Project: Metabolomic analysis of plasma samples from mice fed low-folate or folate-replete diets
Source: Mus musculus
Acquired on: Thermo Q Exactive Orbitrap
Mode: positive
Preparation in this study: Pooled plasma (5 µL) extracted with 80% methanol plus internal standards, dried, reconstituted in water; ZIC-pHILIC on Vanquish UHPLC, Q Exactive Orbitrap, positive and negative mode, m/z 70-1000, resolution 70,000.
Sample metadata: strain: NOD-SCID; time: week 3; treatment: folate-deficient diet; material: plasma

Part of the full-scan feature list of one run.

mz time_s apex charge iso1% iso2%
134.109 371 1.9e5 - - -
74.087 371 1.9e5 - - -
87.093 371 1.7e5 - - -
332.096 372 5.7e5 - - -
248.170 372 3.5e5 - - -
428.204 372 3.1e5 - - -
132.143 372 2.8e5 - - -
321.202 372 2.5e5 - - -
733.254 372 2.0e5 - - -
232.129 372 1.7e5 - - -
811.665 372 1.7e5 - - -
240.142 372 1.5e5 - - -
156.077 373 5.2e5 - - -
139.050 373 2.8e5 - - -
249.153 373 2.1e5 - - -
221.034 373 1.9e5 - - -
118.119 374 1.2e6 - - -
118.092 374 1.0e6 - - -
118.072 374 6.1e5 - - -
118.099 374 4.9e5 - - -
502.158 374 3.0e5 - - -
137.003 374 2.6e5 - - -
270.145 374 1.8e5 - - -
156.138 374 1.4e5 - - -
180.077 374 1.2e5 - - -
134.081 375 6.8e5 - - -
110.071 375 2.8e5 - - -
524.371 375 2.2e5 - - -
131.090 375 1.7e5 - - -
227.103 375 1.4e5 - - -
90.065 375 1.1e5 - - -
109.063 376 1.2e6 - - -
119.092 376 4.6e5 - - -
291.155 376 4.1e5 - - -
156.077 376 2.9e5 - - -
218.139 376 2.5e5 - - -
833.587 376 2.2e5 - - -
131.053 376 1.6e5 - - -
148.060 378 4.2e5 - - -
189.067 378 3.8e5 - - -
150.051 378 3.1e5 - - -
495.159 378 1.8e5 - - -
219.097 378 1.8e5 - - -
790.621 378 1.6e5 - - -
190.075 379 5.2e5 - - -
215.102 379 2.2e5 - - -
199.169 379 2.2e5 - - -
115.075 379 1.5e5 - - -
115.054 380 4.3e5 - - -
836.607 380 2.7e5 - - -
77.038 380 1.1e5 - - -
205.086 381 7.4e5 - - -
212.105 381 6.6e5 - - -
87.026 381 3.7e5 - - -
290.269 381 2.3e5 - - -
417.188 381 1.8e5 - - -
193.095 381 1.2e5 - - -
74.023 382 2.9e5 - - -
188.053 382 2.5e5 - - -
108.060 382 2.3e5 - - -
91.054 382 2.1e5 - - -
81.045 382 2.0e5 - - -
144.077 382 2.0e5 - - -
84.284 382 1.9e5 - - -
156.124 382 1.7e5 - - -
84.508 382 1.6e5 - - -
74.060 382 1.4e5 - - -
87.510 382 1.3e5 - - -
115.054 383 8.2e5 - - -
188.059 383 7.8e5 1 17 -
140.044 383 6.7e5 - - -
431.168 383 5.9e5 - - -
155.075 383 3.2e5 - - -
734.568 383 3.1e5 - - -
253.006 383 2.7e5 - - -
159.095 383 2.4e5 - - -
422.184 383 2.3e5 - - -
245.051 383 2.3e5 - - -
141.069 383 2.1e5 - - -
416.028 383 1.8e5 - - -
89.038 383 1.7e5 - - -
156.021 383 1.3e5 - - -
142.065 385 9.7e5 - - -
785.586 385 7.4e5 - - -
150.052 385 5.3e5 - - -
151.058 385 5.1e5 - - -
205.020 385 4.0e5 - - -
144.044 385 2.9e5 - - -
134.031 385 2.7e5 - - -
174.124 385 2.6e5 - - -
283.074 385 2.6e5 - - -
111.059 385 2.5e5 - - -
205.081 385 2.3e5 - - -
84.081 385 2.1e5 - - -
206.095 386 8.2e5 - - -
107.065 386 4.3e5 - - -
765.225 386 4.1e5 1 53 -
133.026 386 3.1e5 - - -
211.980 386 2.8e5 - - -
265.154 386 2.6e5 - - -
151.055 386 2.6e5 - - -
166.053 386 1.9e5 - - -
117.070 386 1.9e5 - - -
91.040 386 1.5e5 - - -
820.265 388 1.2e6 1 55 -
117.057 388 9.8e5 - - -
160.076 388 8.3e5 - - -
189.068 388 7.4e5 - - -
213.094 388 6.5e5 - - -
835.603 388 5.5e5 - - -
157.072 388 3.1e5 - - -
176.128 388 2.9e5 - - -
188.091 388 2.5e5 - - -
475.133 388 2.5e5 - - -
246.124 388 2.1e5 - - -
340.175 388 1.7e5 - - -
80.049 388 1.5e5 - - -
110.071 388 1.4e5 - - -
136.076 388 1.3e5 - - -
416.184 389 6.7e5 - - -
427.040 389 2.4e5 - - -
771.239 389 2.3e5 - - -
421.200 389 2.3e5 - - -
74.096 389 2.0e5 - - -
438.179 389 1.4e5 - - -
144.102 389 1.4e5 - - -
118.094 389 1.3e5 - - -
87.044 389 9.2e4 - - -
212.104 390 7.1e5 - - -
460.149 390 3.1e5 - - -
250.064 390 2.6e5 - - -
814.626 390 2.5e5 - - -
131.053 390 1.1e5 - - -
215.094 392 4.3e5 - - -
822.271 392 2.2e5 - - -
587.307 392 2.0e5 - - -
215.103 392 1.4e5 - - -
175.090 392 1.3e5 - - -
282.119 393 1.2e6 1 15 -
318.125 393 3.6e5 - - -
265.035 393 2.3e5 - - -
190.050 393 1.5e5 - - -
380.173 393 1.3e5 - - -
74.068 393 1.3e5 - - -
249.185 393 1.1e5 - - -
173.117 393 9.2e4 - - -
312.111 394 9.9e5 1 17 -
155.045 394 8.5e5 - - -
262.128 394 3.5e5 - - -
334.093 394 3.1e5 - - -
207.104 394 3.0e5 - - -
257.149 394 2.9e5 - - -
218.175 394 2.3e5 - - -
158.081 394 1.7e5 - - -
434.334 394 1.7e5 - - -
434.038 394 1.0e5 - - -
353.207 394 9.8e4 - - -
426.187 394 9.6e4 - - -
150.077 395 2.3e5 - - -
203.139 395 1.8e5 - - -
396.168 395 1.6e5 - - -
735.572 395 1.5e5 - - -
277.199 395 1.2e5 - - -
212.060 395 1.1e5 - - -
128.082 395 1.0e5 - - -
105.954 396 1.9e5 - - -
814.686 396 1.8e5 - - -
324.845 396 1.4e5 - - -
97.040 396 9.9e4 - - -
212.014 397 3.8e5 - - -
213.123 397 3.4e5 - - -
188.004 397 3.0e5 - - -
168.138 397 2.6e5 - - -
132.095 397 1.1e5 - - -
212.075 397 9.1e4 - - -
276.196 399 4.3e5 - - -
214.144 399 1.7e5 - - -
312.120 399 1.4e5 - - -
178.086 399 1.0e5 - - -
731.605 399 9.6e4 - - -
235.913 400 9.6e5 - - -
239.139 400 9.1e5 - - -
212.178 400 3.7e5 - - -
423.183 400 3.3e5 - - -
199.181 400 1.7e5 - - -
393.177 400 1.5e5 - - -
199.169 400 1.3e5 - - -
161.096 400 1.1e5 - - -
137.096 400 1.0e5 - - -
167.107 400 8.6e4 - - -
212.085 401 9.3e5 - - -
196.072 401 6.7e5 - - -
455.180 401 5.9e5 1 18 -
172.060 401 5.5e5 - - -
204.087 401 4.4e5 - - -
199.064 401 4.0e5 - - -
322.847 401 1.2e5 - - -
190.074 401 1.2e5 - - -
151.097 401 1.0e5 - - -
331.002 401 8.8e4 - - -
112.087 402 8.7e5 - - -
144.066 402 4.1e5 - - -
237.911 402 2.4e5 - - -
130.061 402 2.2e5 - - -
282.048 402 1.4e5 - - -
219.174 402 1.2e5 - - -
96.064 402 9.1e4 - - -
266.075 403 9.3e5 - - -
186.076 403 3.1e5 - - -
190.107 403 2.7e5 - - -
129.066 403 2.4e5 - - -
143.082 403 2.2e5 - - -
272.150 403 1.7e5 - - -
519.116 403 1.5e5 - - -
192.087 403 1.0e5 - - -
290.160 403 9.9e4 - - -
303.155 403 9.5e4 - - -
176.038 403 9.1e4 - - -
211.069 405 7.5e5 1 21 -
400.244 405 3.5e5 - - -
126.055 405 2.6e5 - - -
245.150 405 1.5e5 - - -
394.189 405 1.4e5 - - -
271.166 405 9.9e4 - - -
212.897 405 9.1e4 - - -
88.076 406 9.4e5 - - -
212.106 406 7.4e5 - - -
244.079 406 5.1e5 - - -
228.134 406 4.4e5 - - -
229.155 406 3.7e5 - - -
212.013 406 3.6e5 - - -
121.966 406 3.5e5 - - -
222.097 406 2.6e5 - - -
237.087 406 1.6e5 - - -
811.666 406 1.5e5 - - -
149.060 406 1.3e5 - - -
84.284 406 1.2e5 - - -
195.123 406 1.2e5 - - -
188.092 406 1.1e5 - - -
318.191 406 1.0e5 - - -
246.134 406 9.5e4 - - -
282.279 406 8.5e4 - - -
194.085 407 8.5e5 - - -
90.091 407 7.6e5 - - -
136.043 407 3.2e5 - - -
327.116 407 2.9e5 - - -
405.199 407 2.8e5 - - -
176.092 407 2.8e5 - - -
136.022 407 2.5e5 - - -
167.082 407 1.8e5 - - -
212.078 407 1.7e5 - - -
410.184 407 1.5e5 - - -
297.160 407 1.5e5 - - -
182.067 407 1.4e5 - - -
384.221 407 1.4e5 - - -
170.118 407 1.1e5 - - -
245.161 407 1.1e5 - - -
113.060 407 9.2e4 - - -
139.044 408 1.1e6 - - -
212.087 408 8.7e5 - - -
150.112 408 3.6e5 - - -
285.079 408 2.6e5 - - -
87.399 408 1.7e5 - - -
161.092 408 1.5e5 - - -
382.057 408 1.1e5 - - -
173.137 408 1.1e5 - - -
123.092 408 1.1e5 - - -
139.007 409 8.3e5 - - -
139.042 409 4.3e5 - - -
134.081 409 4.0e5 - - -
170.970 409 2.7e5 - - -
186.160 409 2.3e5 - - -
261.121 409 1.9e5 - - -
113.107 409 1.8e5 - - -
228.123 409 1.4e5 - - -
129.055 409 1.4e5 - - -
310.130 409 1.0e5 - - -
171.109 409 1.0e5 - - -
87.044 409 9.3e4 - - -
134.060 409 8.9e4 - - -
211.169 409 8.4e4 - - -
354.156 410 9.7e5 1 22 -
118.123 410 9.0e5 - - -
367.150 410 9.0e5 - - -
291.031 410 8.5e5 - - -
359.111 410 5.1e5 - - -
186.124 410 3.8e5 - - -
139.059 410 2.8e5 - - -
353.160 410 2.8e5 - - -
290.035 410 2.5e5 - - -
339.014 410 1.8e5 - - -
154.044 410 1.5e5 - - -
358.115 410 1.5e5 - - -
148.061 410 1.4e5 - - -
364.053 410 1.4e5 - - -
176.114 410 1.4e5 - - -
337.130 410 1.2e5 - - -
219.195 410 1.2e5 - - -
447.347 410 1.2e5 - - -
391.960 410 1.1e5 - - -
307.005 410 1.1e5 - - -
286.076 412 1.0e6 - - -
103.955 412 4.0e5 - - -
332.929 412 2.1e5 - - -
384.149 412 2.0e5 - - -
227.064 412 1.9e5 - - -
458.130 412 1.5e5 - - -
351.113 412 1.4e5 - - -
439.210 412 1.3e5 - - -
147.076 412 1.1e5 - - -
215.035 412 9.4e4 - - -
112.087 413 1.2e6 - - -
241.998 413 5.7e5 - - -
114.055 413 5.0e5 - - -
93.045 413 4.9e5 - - -
86.060 413 3.6e5 - - -
212.015 413 2.9e5 - - -
109.101 413 2.9e5 - - -
217.068 413 2.8e5 - - -
243.997 413 2.7e5 - - -
369.008 413 2.2e5 - - -
123.964 413 2.0e5 - - -
330.931 413 1.9e5 - - -
99.055 413 1.5e5 - - -
154.086 413 1.4e5 - - -
189.149 413 1.4e5 - - -
226.107 413 1.2e5 - - -
190.098 413 1.1e5 - - -
115.054 413 1.1e5 - - -
319.136 413 1.1e5 - - -
502.119 413 9.7e4 - - -
302.121 414 7.7e5 1 17 -
180.077 414 3.0e5 - - -
389.131 414 2.8e5 - - -
396.916 414 1.8e5 - - -
224.113 414 1.7e5 - - -
208.191 414 1.5e5 - - -
615.184 414 1.5e5 - - -
208.154 414 1.1e5 - - -
135.105 414 1.0e5 - - -
315.166 414 9.9e4 - - -
754.218 415 7.3e5 1 48 20
188.128 415 5.9e5 - - -
159.076 415 4.9e5 - - -
657.202 415 3.1e5 - - -
94.052 415 2.2e5 - - -
368.153 415 2.1e5 - - -
180.102 415 1.2e5 - - -
256.129 415 1.2e5 - - -
97.040 415 1.1e5 - - -
231.134 415 1.1e5 - - -
210.899 415 9.0e4 - - -
132.066 415 8.8e4 - - -
365.207 416 4.5e5 1 25 -
240.095 416 4.4e5 - - -
245.077 416 3.8e5 - - -
283.032 416 2.3e5 - - -
165.088 416 2.1e5 - - -
286.153 416 2.1e5 - - -
217.107 416 1.6e5 - - -
198.113 416 1.1e5 - - -
191.160 416 1.1e5 - - -
102.063 416 9.1e4 - - -
187.058 417 1.2e6 - - -
201.087 417 7.5e5 - - -
188.103 417 3.5e5 - - -
836.608 417 2.4e5 - - -
146.081 417 1.6e5 - - -
145.061 417 1.4e5 - - -
656.169 417 1.4e5 - - -
278.123 417 1.2e5 - - -
179.045 417 1.2e5 - - -
619.185 417 9.6e4 - - -
251.000 417 9.6e4 - - -
420.331 417 9.2e4 - - -
132.095 417 9.2e4 - - -
203.139 417 8.9e4 - - -
212.033 417 8.7e4 - - -
74.024 419 5.2e5 - - -
218.114 419 5.0e5 - - -
194.118 419 4.3e5 - - -
197.129 419 3.8e5 - - -
168.077 419 2.2e5 - - -
289.041 419 1.6e5 - - -
478.146 419 1.6e5 - - -
203.053 419 1.1e5 - - -
206.140 419 1.0e5 - - -
763.264 419 9.1e4 - - -
371.315 419 9.1e4 - - -
284.134 419 8.8e4 - - -
111.055 420 3.1e5 - - -
128.954 420 1.9e5 - - -
192.123 420 1.4e5 - - -
233.915 421 1.1e6 - - -
209.056 421 2.8e5 - - -
833.586 421 1.7e5 - - -
182.102 421 1.7e5 - - -
120.066 421 1.6e5 - - -
104.042 421 1.3e5 - - -
147.984 421 1.2e5 - - -
